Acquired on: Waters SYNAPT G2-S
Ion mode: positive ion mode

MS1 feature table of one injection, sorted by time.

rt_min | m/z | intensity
7.03 | 140.954 | 9.7e1
7.04 | 182.130 | 2.7e2
7.04 | 158.089 | 2.6e2
7.04 | 97.954 | 1.8e2
7.04 | 302.078 | 1.1e2
7.05 | 97.985 | 2.6e2
7.05 | 148.034 | 2.2e2
7.05 | 197.076 | 1.6e2
7.05 | 114.958 | 1.4e2
7.07 | 261.130 | 2.8e2
7.07 | 268.911 | 2.6e2
7.07 | 222.957 | 2.0e2
7.09 | 161.006 | 3.7e2
7.09 | 178.119 | 1.2e2
7.09 | 133.058 | 1.1e2
7.10 | 503.312 | 4.7e2
7.10 | 259.150 | 4.0e2
7.10 | 94.958 | 4.0e2
7.10 | 218.104 | 1.8e2
7.10 | 76.998 | 1.7e2
7.14 | 142.960 | 4.4e2
7.14 | 312.328 | 3.8e2
7.14 | 413.272 | 3.8e2
7.14 | 199.144 | 2.4e2
7.14 | 122.053 | 1.9e2
7.14 | 267.118 | 1.9e2
7.14 | 271.113 | 1.8e2
7.14 | 109.962 | 1.6e2
7.14 | 281.099 | 1.6e2
7.14 | 170.088 | 1.5e2
7.14 | 170.972 | 1.5e2
7.14 | 157.997 | 1.3e2
7.14 | 273.133 | 1.2e2
7.14 | 223.905 | 9.5e1
7.16 | 231.117 | 4.0e2
7.16 | 158.956 | 2.3e2
7.16 | 181.103 | 1.9e2
7.16 | 311.202 | 1.4e2
7.16 | 331.845 | 1.3e2
7.17 | 231.122 | 2.4e2
7.17 | 95.966 | 1.8e2
7.19 | 99.962 | 2.4e2
7.19 | 140.990 | 2.0e2
7.19 | 309.185 | 1.8e2
7.19 | 245.136 | 1.1e2
7.19 | 225.108 | 9.8e1
7.19 | 115.000 | 8.5e1
7.20 | 91.047 | 2.6e2
7.20 | 172.106 | 2.1e2
7.20 | 239.123 | 1.8e2
7.20 | 229.102 | 1.6e2
7.20 | 117.954 | 1.6e2
7.20 | 117.928 | 1.5e2
7.20 | 258.883 | 1.4e2
7.22 | 191.936 | 3.7e2
7.22 | 131.943 | 3.4e2
7.22 | 144.986 | 2.2e2
7.22 | 172.129 | 2.1e2
7.22 | 135.986 | 2.0e2
7.22 | 92.960 | 1.6e2
7.22 | 130.001 | 1.5e2
7.23 | 259.152 | 2.7e2
7.23 | 105.947 | 1.5e2
7.23 | 232.071 | 1.2e2
7.23 | 175.105 | 1.2e2
7.25 | 114.965 | 3.0e2
7.25 | 204.113 | 2.2e2
7.25 | 368.273 | 1.4e2
7.26 | 197.124 | 4.1e2
7.26 | 161.089 | 2.8e2
7.26 | 124.949 | 1.9e2
7.26 | 318.229 | 1.7e2
7.26 | 251.124 | 1.5e2
7.28 | 311.200 | 1.9e2
7.28 | 112.961 | 1.3e2
7.29 | 183.108 | 4.1e2
7.29 | 124.081 | 3.5e2
7.29 | 138.983 | 2.2e2
7.29 | 281.050 | 1.7e2
7.31 | 156.037 | 4.3e2
7.31 | 145.029 | 2.8e2
7.31 | 268.909 | 2.8e2
7.31 | 174.123 | 2.4e2
7.31 | 181.104 | 2.0e2
7.31 | 144.074 | 1.9e2
7.31 | 90.969 | 1.8e2
7.31 | 218.864 | 1.6e2
7.32 | 116.969 | 4.4e2
7.32 | 201.882 | 2.0e2
7.32 | 193.158 | 1.2e2
7.36 | 303.176 | 2.2e2
7.36 | 187.122 | 1.8e2
7.36 | 277.096 | 1.4e2
7.37 | 216.128 | 3.8e2
7.37 | 289.161 | 3.4e2
7.37 | 613.357 | 3.1e2
7.37 | 158.091 | 1.8e2
7.37 | 172.107 | 1.6e2
7.37 | 134.936 | 1.3e2
7.39 | 104.064 | 2.7e2
